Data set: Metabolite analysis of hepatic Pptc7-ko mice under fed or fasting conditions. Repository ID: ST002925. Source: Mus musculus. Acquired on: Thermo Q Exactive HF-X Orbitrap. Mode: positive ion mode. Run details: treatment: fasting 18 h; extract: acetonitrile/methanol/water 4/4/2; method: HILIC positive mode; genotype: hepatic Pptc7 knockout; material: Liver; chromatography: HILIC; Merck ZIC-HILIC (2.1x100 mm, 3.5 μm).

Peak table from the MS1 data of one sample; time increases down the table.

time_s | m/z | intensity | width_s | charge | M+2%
774 | 162.1124 | 1.2e6 | 120 | - | -
775 | 185.9903 | 1.0e6 | 5 | - | -
775 | 283.0454 | 1.0e6 | 4 | - | -
775 | 205.0349 | 7.0e5 | 5 | 1 | -
775 | 305.0273 | 5.3e5 | 4 | - | -
775 | 120.0478 | 4.2e5 | 11 | - | -
775 | 201.9642 | 3.6e5 | 6 | - | -
775 | 179.9823 | 3.6e5 | 5 | - | -
775 | 327.0092 | 2.6e5 | 4 | - | -
776 | 74.0607 | 5.0e5 | 266 | - | -
776 | 204.1230 | 7.2e5 | 156 | - | -
783 | 112.0873 | 1.4e6 | 21 | 1 | -
785 | 95.0609 | 3.7e5 | 34 | - | -
786 | 156.0422 | 1.2e6 | 6 | 1 | -
786 | 108.0560 | 3.1e5 | 24 | - | -
788 | 304.1615 | 2.6e5 | 4 | - | -
790 | 106.0867 | 8.5e5 | 230 | - | -
790 | 116.1073 | 3.2e5 | 73 | - | -
792 | 425.0443 | 6.2e5 | 8 | 1 | -
792 | 111.0556 | 5.8e5 | 112 | - | -
795 | 170.0576 | 3.0e5 | 7 | - | -
796 | 170.0924 | 5.3e5 | 71 | - | -
796 | 101.0714 | 4.9e5 | 84 | - | -
805 | 196.0733 | 3.5e5 | 6 | 1 | -
805 | 230.2478 | 3.3e5 | 261 | - | -
808 | 90.0919 | 4.0e5 | 90 | - | -
810 | 249.0635 | 7.4e5 | 7 | 1 | -
811 | 104.0710 | 3.2e5 | 513 | - | -
820 | 100.0874 | 2.9e6 | 112 | - | -
820 | 110.0716 | 1.1e6 | 111 | - | -
820 | 88.0763 | 3.2e6 | 378 | - | -
821 | 108.0560 | 3.8e5 | 115 | - | -
834 | 233.1495 | 2.9e6 | 5 | 1 | -
834 | 144.1019 | 4.7e5 | 6 | 1 | -
835 | 194.0577 | 9.9e5 | 7 | 1 | -
835 | 685.4356 | 5.3e5 | 186 | - | -
839 | 345.0781 | 3.7e5 | 11 | 1 | -
845 | 296.1162 | 2.6e5 | 13 | 1 | -
851 | 246.1560 | 6.9e5 | 7 | 1 | -
854 | 232.1404 | 3.1e5 | 7 | 1 | -
858 | 284.0324 | 9.6e5 | 6 | 1 | 4
858 | 222.0291 | 7.1e5 | 6 | 1 | 6
858 | 262.0505 | 5.0e5 | 6 | - | -
858 | 367.1392 | 4.3e5 | 5 | 1 | -
858 | 389.1210 | 3.1e5 | 5 | 1 | -
859 | 362.0096 | 3.3e5 | 6 | - | -
860 | 102.0918 | 1.6e6 | 9 | 1 | -
860 | 120.1021 | 8.2e5 | 9 | 1 | -
860 | 134.1176 | 3.9e5 | 181 | - | -
861 | 132.0768 | 1.4e6 | 221 | 1 | -
873 | 79.9903 | 3.3e5 | 111 | - | -
874 | 169.9857 | 6.0e5 | 3 | - | -
876 | 298.0967 | 6.2e5 | 17 | 1 | -
876 | 250.0933 | 5.5e5 | 17 | - | -
878 | 101.0714 | 3.9e5 | 221 | - | -
880 | 354.1228 | 2.5e5 | 16 | 1 | -
881 | 203.1390 | 3.8e5 | 9 | 1 | -
884 | 126.0221 | 6.6e5 | 282 | - | -
892 | 375.2237 | 6.0e5 | 6 | 1 | -
904 | 218.1498 | 1.9e6 | 7 | 1 | -
909 | 232.1403 | 7.7e5 | 7 | 1 | -
909 | 295.1499 | 6.4e5 | 16 | - | -
920 | 242.6419 | 1.2e6 | 11 | 2 | -
920 | 484.2766 | 1.2e6 | 12 | 1 | 5
920 | 139.0577 | 2.6e5 | 9 | - | -
924 | 357.1225 | 1.5e6 | 15 | 1 | 4
926 | 177.1233 | 2.1e6 | 35 | 1 | -
927 | 139.0577 | 2.5e5 | 10 | - | -
933 | 139.0577 | 2.7e5 | 9 | - | -
944 | 139.0577 | 2.6e5 | 6 | - | -
949 | 139.0576 | 2.6e5 | 4 | - | -
967 | 139.0577 | 2.5e5 | 18 | - | -
970 | 204.1474 | 2.8e5 | 13 | - | -
971 | 221.1495 | 3.6e5 | 8 | 1 | -
972 | 204.1342 | 6.6e5 | 9 | 1 | -
977 | 139.0576 | 2.6e5 | 4 | - | -
990 | 190.1186 | 4.6e5 | 10 | 1 | -
990 | 309.1654 | 5.2e5 | 15 | 1 | -
999 | 272.1715 | 4.8e5 | 10 | 1 | -
1006 | 175.1189 | 1.2e6 | 10 | 1 | -
1008 | 144.9821 | 7.9e5 | 368 | 1 | 44
1015 | 147.1127 | 8.2e5 | 11 | - | -
1015 | 174.1237 | 3.8e5 | 13 | - | -
1024 | 139.0577 | 3.1e5 | 67 | - | -
1028 | 128.1071 | 2.7e5 | 11 | - | -
1030 | 69.0454 | 3.4e5 | 342 | - | -
1034 | 104.1074 | 8.4e5 | 98 | - | -
1037 | 124.0871 | 3.2e5 | 87 | - | -
1038 | 129.1023 | 7.2e5 | 12 | - | -
1038 | 102.0917 | 1.6e6 | 10 | 1 | -
1038 | 106.0866 | 4.6e5 | 45 | - | -
1038 | 191.0765 | 4.5e5 | 7 | 1 | -
1038 | 100.0761 | 3.5e5 | 8 | - | -
1038 | 148.1100 | 2.5e5 | 8 | 1 | -
1039 | 70.0658 | 3.0e6 | 11 | 1 | -
1039 | 134.1005 | 2.8e6 | 10 | 1 | -
1039 | 99.0921 | 1.3e6 | 10 | 1 | -
1039 | 177.0609 | 2.5e5 | 9 | - | -
1040 | 134.0943 | 4.1e5 | 10 | - | -
1041 | 85.0766 | 7.4e5 | 11 | - | -
1051 | 139.0576 | 3.1e5 | 8 | - | -
1056 | 126.0221 | 5.8e5 | 80 | - | -
1066 | 102.0554 | 1.3e6 | 20 | 1 | -
1067 | 164.0739 | 2.9e6 | 18 | 1 | 5
1070 | 74.0607 | 3.7e5 | 41 | - | -
1078 | 147.1128 | 2.9e6 | 13 | 1 | -
1081 | 113.1076 | 3.3e5 | 13 | - | -
1082 | 104.1074 | 7.9e5 | 82 | - | -
1082 | 86.0970 | 2.5e5 | 346 | - | -
1083 | 84.0814 | 9.2e5 | 12 | 1 | -
1084 | 130.0864 | 2.2e6 | 12 | - | -
1084 | 98.0969 | 6.3e5 | 11 | 1 | -
1085 | 116.1073 | 4.0e5 | 22 | 1 | -
1085 | 106.0866 | 4.3e5 | 35 | - | -
1085 | 113.1076 | 4.0e5 | 17 | 1 | -
1103 | 136.0482 | 3.0e5 | 351 | - | -
1119 | 74.0971 | 1.6e6 | 523 | - | -
1119 | 123.5944 | 7.7e5 | 11 | - | -
1120 | 247.1783 | 5.1e5 | 11 | - | -
1120 | 106.0866 | 4.0e5 | 4 | - | -
1121 | 268.1628 | 2.9e5 | 10 | 1 | -
1122 | 165.0509 | 1.3e6 | 346 | 1 | -
1124 | 120.0114 | 2.7e5 | 467 | - | -
1134 | 205.1546 | 1.1e6 | 20 | - | -
1148 | 118.0865 | 1.9e6 | 229 | 1 | -
1148 | 136.0482 | 5.7e5 | 49 | - | -
1148 | 126.0221 | 4.6e5 | 136 | - | -
1155 | 139.0577 | 4.0e5 | 224 | - | -
1158 | 260.1968 | 4.6e5 | 17 | - | -
1160 | 357.2494 | 9.7e5 | 23 | 1 | -
1162 | 179.1284 | 7.4e5 | 24 | 2 | -
1163 | 144.1019 | 1.7e6 | 13 | - | -
1165 | 72.0815 | 5.1e5 | 31 | 1 | -
1185 | 202.9692 | 6.0e5 | 102 | - | -
1185 | 86.0970 | 3.3e5 | 138 | - | -
1185 | 156.0421 | 3.5e5 | 74 | - | -
1192 | 139.0614 | 2.5e5 | 365 | - | -
1199 | 140.0549 | 2.7e5 | 365 | - | -
1203 | 120.0478 | 2.0e6 | 434 | - | -
1203 | 175.1440 | 1.2e6 | 22 | 1 | -
1221 | 216.0354 | 4.0e5 | 230 | - | -
1221 | 126.0551 | 2.6e5 | 135 | 1 | -
1223 | 284.9722 | 3.9e5 | 103 | - | -
1234 | 130.0863 | 3.3e5 | 34 | - | -
1244 | 196.9544 | 2.6e5 | 46 | - | -
1246 | 274.9315 | 7.4e5 | 64 | - | -
1246 | 352.9088 | 7.4e5 | 65 | 1 | -
1246 | 430.8863 | 6.3e5 | 81 | 1 | 18
1246 | 508.8638 | 3.1e5 | 126 | - | -
1248 | 104.1074 | 1.6e6 | 75 | 1 | -
1248 | 140.0681 | 9.5e5 | 77 | 1 | -
1248 | 136.0482 | 7.8e5 | 37 | - | -
1248 | 90.0919 | 6.7e5 | 419 | - | -
1248 | 268.1039 | 3.4e5 | 22 | 1 | -
1249 | 146.0811 | 2.5e5 | 526 | - | -
1250 | 126.0551 | 2.7e5 | 17 | - | -
1251 | 149.0233 | 2.6e5 | 164 | 1 | -
1254 | 301.1409 | 6.9e5 | 162 | 1 | -
1254 | 96.0449 | 4.3e5 | 399 | - | -
1257 | 310.2350 | 4.0e5 | 239 | 1 | -
1261 | 298.1872 | 7.3e5 | 31 | - | -
1261 | 413.2659 | 2.9e5 | 16 | - | -
1271 | 288.2895 | 1.5e6 | 13 | 1 | 2
1271 | 100.0874 | 3.6e5 | 34 | - | -
1272 | 316.3208 | 4.7e5 | 12 | 1 | -
1272 | 302.3051 | 4.4e5 | 15 | 1 | -
1272 | 173.0784 | 4.2e5 | 452 | - | -
1272 | 128.9536 | 3.6e5 | 39 | - | -
1272 | 330.3363 | 2.5e5 | 13 | - | -
1272 | 106.0866 | 3.6e5 | 59 | - | -
1274 | 332.3309 | 1.6e6 | 13 | 1 | -
1274 | 274.2738 | 1.2e6 | 17 | - | -
1274 | 701.4092 | 1.1e6 | 15 | 1 | 15
1274 | 230.2478 | 7.8e5 | 18 | 1 | -
1274 | 256.2997 | 5.6e5 | 11 | 1 | -
1274 | 244.2634 | 4.9e5 | 15 | 1 | -
1274 | 258.2790 | 3.8e5 | 14 | 1 | -
1274 | 313.2846 | 3.6e5 | 12 | 1 | -
1275 | 721.5066 | 1.6e6 | 16 | 1 | 13
1275 | 726.4618 | 9.8e5 | 14 | 1 | 12
1275 | 130.1591 | 4.6e5 | 21 | - | -
1275 | 96.0449 | 3.4e5 | 105 | - | -
1275 | 199.9990 | 2.5e5 | 139 | - | -
1277 | 680.4800 | 3.1e6 | 15 | 1 | 12
1277 | 138.1277 | 3.1e5 | 17 | - | -
1277 | 607.3909 | 2.8e5 | 15 | 1 | -
1277 | 750.5219 | 6.2e5 | 15 | 1 | 15
1280 | 118.1229 | 2.8e5 | 256 | - | -
1285 | 512.5037 | 3.7e5 | 20 | 1 | -
1288 | 120.0810 | 3.8e5 | 94 | - | -
1297 | 130.1591 | 6.1e5 | 41 | 1 | -
1315 | 136.9401 | 3.2e5 | 12 | - | -
1317 | 123.9409 | 5.1e5 | 15 | - | -
1317 | 115.0698 | 2.7e5 | 23 | - | -
1319 | 140.0681 | 6.5e5 | 18 | - | -
1319 | 156.0421 | 2.6e5 | 20 | - | -
1320 | 268.9982 | 2.4e6 | 24 | 1 | -
1320 | 332.3309 | 1.5e6 | 19 | 1 | 5
1320 | 708.5114 | 1.5e6 | 24 | 1 | 11
1320 | 460.2691 | 8.8e5 | 23 | 1 | -
